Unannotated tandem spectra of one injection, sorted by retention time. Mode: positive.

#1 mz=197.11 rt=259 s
Ion m/z & RelativeIntensity \\
191.058 & 10 \\
190.051 & 6 \\
173.132 & 55 \\
145.101 & 100 \\
117.070 & 37 \\
108.861 & 4 \\
95.086 & 5 \\

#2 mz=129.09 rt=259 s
Ion m/z & RelativeIntensity \\
129.091 & 44 \\
111.081 & 77 \\
101.060 & 14 \\
93.070 & 11 \\
88.969 & 11 \\
84.045 & 24 \\
83.086 & 100 \\
83.050 & 11 \\
81.071 & 6 \\

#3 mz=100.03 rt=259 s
Ion m/z & RelativeIntensity \\
98.060 & 4 \\
98.008 & 7 \\
97.010 & 16 \\
95.009 & 30 \\
89.002 & 24 \\
88.005 & 42 \\
86.004 & 98 \\
83.086 & 100 \\
82.074 & 16 \\
82.066 & 4 \\
76.999 & 32 \\

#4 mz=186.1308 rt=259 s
Ion m/z & RelativeIntensity \\
186.130 & 1 \\
181.125 & 3 \\
163.115 & 100 \\
145.104 & 35 \\
135.084 & 2 \\
127.094 & 16 \\
121.068 & 4 \\
117.073 & 2 \\
107.053 & 10 \\
99.063 & 1 \\
95.016 & 10 \\
93.037 & 23 \\
89.042 & 4 \\
83.086 & 2 \\
81.001 & 1 \\
79.022 & 21 \\
77.006 & 8 \\
75.027 & 29 \\

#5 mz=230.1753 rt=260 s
Ion m/z & RelativeIntensity \\
212.164 & 100 \\
194.154 & 3 \\
184.169 & 8 \\
178.895 & 2 \\
167.143 & 10 \\
166.159 & 32 \\
159.117 & 2 \\
149.133 & 22 \\
122.909 & 2 \\
121.101 & 3 \\
111.081 & 3 \\
104.936 & 2 \\
93.071 & 2 \\
83.086 & 4 \\

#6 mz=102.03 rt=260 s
Ion m/z & RelativeIntensity \\
97.008 & 1 \\
95.016 & 1 \\
91.002 & 2 \\
88.024 & 38 \\
84.053 & 2 \\
79.018 & 100 \\

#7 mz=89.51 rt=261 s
Ion m/z & RelativeIntensity \\
87.506 & 3 \\
87.005 & 100 \\
77.999 & 24 \\
75.497 & 4 \\

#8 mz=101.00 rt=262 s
Ion m/z & RelativeIntensity \\
101.004 & 4 \\
89.002 & 16 \\
83.086 & 4 \\
83.050 & 100 \\

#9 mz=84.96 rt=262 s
Ion m/z & RelativeIntensity \\
85.065 & 9 \\
85.061 & 1 \\
85.051 & 2 \\
85.029 & 11 \\
84.960 & 100 \\

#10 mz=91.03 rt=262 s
Ion m/z & RelativeIntensity \\
89.003 & 42 \\
88.024 & 22 \\
88.005 & 77 \\
80.056 & 4 \\
79.019 & 100 \\

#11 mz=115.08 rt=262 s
Ion m/z & RelativeIntensity \\
97.065 & 100 \\
92.000 & 6 \\
79.055 & 5 \\

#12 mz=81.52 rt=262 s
Ion m/z & RelativeIntensity \\
79.055 & 43 \\
79.019 & 100 \\
75.025 & 4 \\

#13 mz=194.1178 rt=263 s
Ion m/z & RelativeIntensity \\
194.117 & 100 \\
170.973 & 24 \\
156.957 & 3 \\
150.841 & 2 \\
142.978 & 3 \\
141.971 & 17 \\
135.044 & 25 \\
107.050 & 2 \\

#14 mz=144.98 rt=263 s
Ion m/z & RelativeIntensity \\
144.982 & 3 \\
131.962 & 1 \\
122.019 & 23 \\
121.966 & 100 \\
107.053 & 1 \\
103.956 & 12 \\
97.008 & 1 \\
95.016 & 9 \\
93.037 & 11 \\
84.960 & 3 \\
81.001 & 1 \\
79.022 & 22 \\
77.006 & 6 \\
75.027 & 10 \\

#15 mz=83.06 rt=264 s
Ion m/z & RelativeIntensity \\
83.061 & 100 \\
80.035 & 31 \\

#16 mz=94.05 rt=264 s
Ion m/z & RelativeIntensity \\
92.000 & 60 \\
91.002 & 21 \\
82.995 & 11 \\
82.014 & 84 \\
80.035 & 100 \\

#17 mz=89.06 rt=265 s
Ion m/z & RelativeIntensity \\
87.005 & 100 \\
77.999 & 24 \\

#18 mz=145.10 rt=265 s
Ion m/z & RelativeIntensity \\
122.019 & 23 \\
121.966 & 100 \\
107.053 & 1 \\
103.956 & 11 \\
95.016 & 8 \\
93.037 & 8 \\
84.960 & 4 \\
81.001 & 1 \\
79.022 & 18 \\
77.006 & 5 \\
75.027 & 8 \\

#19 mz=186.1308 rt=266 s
Ion m/z & RelativeIntensity \\
181.126 & 4 \\
163.115 & 100 \\
145.104 & 31 \\
135.083 & 2 \\
127.094 & 17 \\
121.068 & 4 \\
117.073 & 1 \\
107.053 & 9 \\
95.016 & 10 \\
93.037 & 22 \\
89.042 & 4 \\
83.086 & 2 \\
79.022 & 19 \\
77.006 & 10 \\
75.027 & 27 \\

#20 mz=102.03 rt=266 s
Ion m/z & RelativeIntensity \\
91.002 & 3 \\
88.024 & 24 \\
84.053 & 3 \\
81.996 & 2 \\
79.018 & 100 \\

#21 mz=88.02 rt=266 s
Ion m/z & RelativeIntensity \\
88.022 & 100 \\
86.008 & 25 \\
86.004 & 83 \\
79.018 & 18 \\
77.989 & 21 \\
76.999 & 26 \\

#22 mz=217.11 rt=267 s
Ion m/z & RelativeIntensity \\
199.097 & 7 \\
173.081 & 100 \\
155.070 & 76 \\
130.032 & 7 \\
129.070 & 8 \\
129.055 & 9 \\
111.044 & 57 \\
101.060 & 9 \\
92.005 & 4 \\
89.060 & 9 \\
83.050 & 7 \\

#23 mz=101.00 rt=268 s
Ion m/z & RelativeIntensity \\
101.003 & 4 \\
89.002 & 11 \\
85.092 & 2 \\
84.090 & 3 \\
83.050 & 100 \\
82.012 & 2 \\

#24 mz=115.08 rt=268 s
Ion m/z & RelativeIntensity \\
97.065 & 100 \\
79.055 & 7 \\

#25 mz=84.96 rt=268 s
Ion m/z & RelativeIntensity \\
85.066 & 9 \\
85.051 & 2 \\
85.029 & 14 \\
84.960 & 100 \\

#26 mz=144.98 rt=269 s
Ion m/z & RelativeIntensity \\
144.982 & 4 \\
122.019 & 23 \\
121.966 & 100 \\
103.956 & 12 \\
95.016 & 9 \\
93.037 & 13 \\
84.960 & 3 \\
81.001 & 2 \\
80.940 & 1 \\
79.022 & 22 \\
77.006 & 9 \\
75.027 & 11 \\

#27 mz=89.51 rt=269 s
Ion m/z & RelativeIntensity \\
87.506 & 3 \\
87.005 & 100 \\
77.999 & 28 \\
75.497 & 6 \\

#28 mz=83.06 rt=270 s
Ion m/z & RelativeIntensity \\
83.061 & 100 \\
80.035 & 32 \\

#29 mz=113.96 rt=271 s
Ion m/z & RelativeIntensity \\
113.964 & 52 \\
108.958 & 4 \\
96.081 & 12 \\
91.058 & 12 \\
91.002 & 14 \\
90.948 & 100 \\
86.061 & 3 \\
81.996 & 5 \\
79.055 & 14 \\

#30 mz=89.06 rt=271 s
Ion m/z & RelativeIntensity \\
87.005 & 100 \\
77.999 & 24 \\

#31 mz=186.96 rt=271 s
Ion m/z & RelativeIntensity \\
164.117 & 100 \\
163.940 & 21 \\
163.115 & 25 \\
146.107 & 27 \\
145.104 & 8 \\
135.946 & 6 \\
128.951 & 13 \\
128.096 & 8 \\
123.945 & 7 \\
105.935 & 9 \\
95.016 & 11 \\
94.036 & 11 \\
93.037 & 21 \\
88.022 & 26 \\
84.960 & 7 \\
83.086 & 9 \\
80.021 & 9 \\
79.022 & 20 \\
78.005 & 6 \\
77.006 & 10 \\
76.026 & 12 \\
75.027 & 17 \\

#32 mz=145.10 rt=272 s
Ion m/z & RelativeIntensity \\
131.961 & 1 \\
122.019 & 18 \\
121.966 & 100 \\
103.956 & 12 \\
95.016 & 9 \\
93.037 & 11 \\
84.960 & 4 \\
81.001 & 1 \\
79.022 & 22 \\
77.006 & 7 \\
75.027 & 11 \\

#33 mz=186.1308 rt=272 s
Ion m/z & RelativeIntensity \\
186.131 & 1 \\
181.125 & 4 \\
163.115 & 100 \\
145.104 & 31 \\
135.084 & 2 \\
127.094 & 16 \\
121.068 & 5 \\
117.073 & 1 \\
107.053 & 9 \\
103.058 & 1 \\
95.016 & 7 \\
93.037 & 20 \\
89.042 & 4 \\
83.086 & 2 \\
81.001 & 1 \\
79.022 & 18 \\
77.006 & 9 \\
75.027 & 29 \\

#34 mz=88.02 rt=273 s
Ion m/z & RelativeIntensity \\
88.022 & 100 \\
86.008 & 30 \\
86.004 & 85 \\
85.007 & 31 \\
83.043 & 15 \\
76.999 & 30 \\

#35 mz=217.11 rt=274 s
Ion m/z & RelativeIntensity \\
199.097 & 7 \\
197.921 & 5 \\
173.081 & 100 \\
155.070 & 86 \\
130.033 & 6 \\
129.070 & 9 \\
129.055 & 6 \\
121.875 & 4 \\
111.044 & 37 \\
101.060 & 6 \\
89.060 & 5 \\

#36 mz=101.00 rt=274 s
Ion m/z & RelativeIntensity \\
101.003 & 2 \\
89.003 & 13 \\
87.002 & 2 \\
83.086 & 3 \\
83.050 & 100 \\

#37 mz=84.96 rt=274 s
Ion m/z & RelativeIntensity \\
85.065 & 12 \\
85.051 & 3 \\
85.029 & 16 \\
84.960 & 100 \\

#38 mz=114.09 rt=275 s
Ion m/z & RelativeIntensity \\
114.092 & 100 \\
108.959 & 4 \\
97.065 & 1 \\
96.081 & 4 \\
91.058 & 6 \\
91.002 & 1 \\
90.948 & 35 \\
79.055 & 5 \\

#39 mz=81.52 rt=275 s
Ion m/z & RelativeIntensity \\
79.055 & 52 \\
79.018 & 100 \\

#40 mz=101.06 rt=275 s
Ion m/z & RelativeIntensity \\
101.060 & 45 \\
84.089 & 2 \\
83.086 & 3 \\
83.050 & 100 \\

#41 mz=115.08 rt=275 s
Ion m/z & RelativeIntensity \\
97.102 & 5 \\
97.065 & 100 \\
92.000 & 8 \\
79.055 & 7 \\

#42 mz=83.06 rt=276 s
Ion m/z & RelativeIntensity \\
83.061 & 100 \\
81.015 & 7 \\
80.035 & 30 \\

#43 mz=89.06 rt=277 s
Ion m/z & RelativeIntensity \\
87.005 & 100 \\
86.506 & 3 \\
84.502 & 2 \\
77.999 & 25 \\
75.497 & 6 \\

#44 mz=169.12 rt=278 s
Ion m/z & RelativeIntensity \\
169.122 & 8 \\
151.112 & 38 \\
133.101 & 21 \\
123.117 & 35 \\
109.101 & 25 \\
109.065 & 6 \\
107.086 & 100 \\
99.081 & 6 \\
95.086 & 33 \\
93.070 & 23 \\
91.055 & 4 \\
81.070 & 32 \\

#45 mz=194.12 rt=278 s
Ion m/z & RelativeIntensity \\
194.118 & 100 \\
170.973 & 23 \\
156.956 & 2 \\
152.990 & 2 \\
152.962 & 2 \\
141.970 & 10 \\
135.044 & 32 \\
134.854 & 2 \\
78.096 & 1 \\

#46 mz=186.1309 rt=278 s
Ion m/z & RelativeIntensity \\
181.125 & 5 \\
163.115 & 100 \\
145.104 & 33 \\
135.083 & 2 \\
127.094 & 18 \\
121.068 & 4 \\
117.073 & 2 \\
107.053 & 9 \\
95.016 & 8 \\
93.037 & 21 \\
89.042 & 5 \\
83.086 & 2 \\
79.022 & 17 \\
77.006 & 9 \\
75.027 & 33 \\

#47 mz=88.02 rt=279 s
Ion m/z & RelativeIntensity \\
88.022 & 81 \\
86.004 & 100 \\
76.999 & 18 \\

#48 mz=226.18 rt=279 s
Ion m/z & RelativeIntensity \\
226.180 & 81 \\
208.170 & 11 \\
198.186 & 15 \\
181.159 & 21 \\
180.175 & 100 \\
173.133 & 11 \\
163.148 & 56 \\
135.117 & 7 \\
131.086 & 9 \\
125.096 & 7 \\
124.112 & 10 \\
121.102 & 23 \\
114.092 & 4 \\
111.081 & 10 \\
109.102 & 7 \\
107.086 & 16 \\
97.101 & 17 \\
97.065 & 7 \\
95.086 & 21 \\
93.070 & 10 \\
83.086 & 25 \\
81.070 & 32 \\

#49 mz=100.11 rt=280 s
Ion m/z & RelativeIntensity \\
100.112 & 33 \\
98.007 & 6 \\
97.010 & 4 \\
95.009 & 21 \\
89.002 & 35 \\
88.005 & 13 \\
86.004 & 68 \\
83.086 & 100 \\
82.074 & 13 \\
76.999 & 27 \\

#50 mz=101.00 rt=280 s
Ion m/z & RelativeIntensity \\
98.008 & 3 \\
89.002 & 8 \\
87.002 & 5 \\
84.089 & 2 \\
83.050 & 100 \\

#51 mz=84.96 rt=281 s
Ion m/z & RelativeIntensity \\
85.065 & 9 \\
85.052 & 2 \\
85.029 & 15 \\
84.960 & 100 \\

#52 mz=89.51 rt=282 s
Ion m/z & RelativeIntensity \\
87.506 & 1 \\
87.005 & 100 \\
77.999 & 25 \\
75.497 & 6 \\

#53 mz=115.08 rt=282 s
Ion m/z & RelativeIntensity \\
105.119 & 4 \\
97.065 & 100 \\
97.029 & 7 \\
92.000 & 8 \\
79.055 & 8 \\
78.929 & 4 \\

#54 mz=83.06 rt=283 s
Ion m/z & RelativeIntensity \\
83.061 & 100 \\
80.035 & 29 \\

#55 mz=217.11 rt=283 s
Ion m/z & RelativeIntensity \\
204.858 & 5 \\
199.096 & 7 \\
173.081 & 92 \\
155.070 & 100 \\
130.032 & 10 \\
129.055 & 11 \\
111.045 & 43 \\
107.145 & 5 \\
101.060 & 8 \\
89.060 & 5 \\
88.030 & 5 \\
83.050 & 6 \\

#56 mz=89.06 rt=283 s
Ion m/z & RelativeIntensity \\
87.005 & 100 \\
77.999 & 20 \\

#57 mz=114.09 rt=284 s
Ion m/z & RelativeIntensity \\
114.092 & 100 \\
108.959 & 1 \\
96.081 & 5 \\
91.058 & 3 \\
91.002 & 3 \\
90.948 & 33 \\
86.060 & 1 \\
84.960 & 1 \\
82.893 & 1 \\
79.055 & 5 \\

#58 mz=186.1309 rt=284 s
Ion m/z & RelativeIntensity \\
186.132 & 1 \\
181.125 & 6 \\
166.111 & 1 \\
163.115 & 100 \\
145.104 & 33 \\
135.084 & 1 \\
131.086 & 1 \\
130.122 & 1 \\
127.094 & 12 \\
121.068 & 7 \\
107.053 & 10 \\
99.063 & 1 \\
95.016 & 12 \\
93.037 & 29 \\
89.042 & 2 \\
79.022 & 22 \\
77.006 & 11 \\
75.027 & 24 \\

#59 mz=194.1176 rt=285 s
Ion m/z & RelativeIntensity \\
194.117 & 100 \\
170.973 & 22 \\
162.147 & 2 \\
156.957 & 2 \\
153.127 & 2 \\
152.962 & 2 \\
142.978 & 2 \\
141.970 & 10 \\
135.044 & 34 \\
107.049 & 2 \\
90.975 & 2 \\
82.934 & 2 \\
80.001 & 2 \\

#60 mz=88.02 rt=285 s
Ion m/z & RelativeIntensity \\
88.022 & 100 \\
86.007 & 22 \\
86.004 & 28 \\
85.007 & 24 \\
76.999 & 25 \\

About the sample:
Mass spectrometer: Q Exactive
Material: mixture of 137 standard compounds
Dose: 1 nM
Method: Q Exactive
Run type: standard
Title: 137 Standarts QE No Background
Accession: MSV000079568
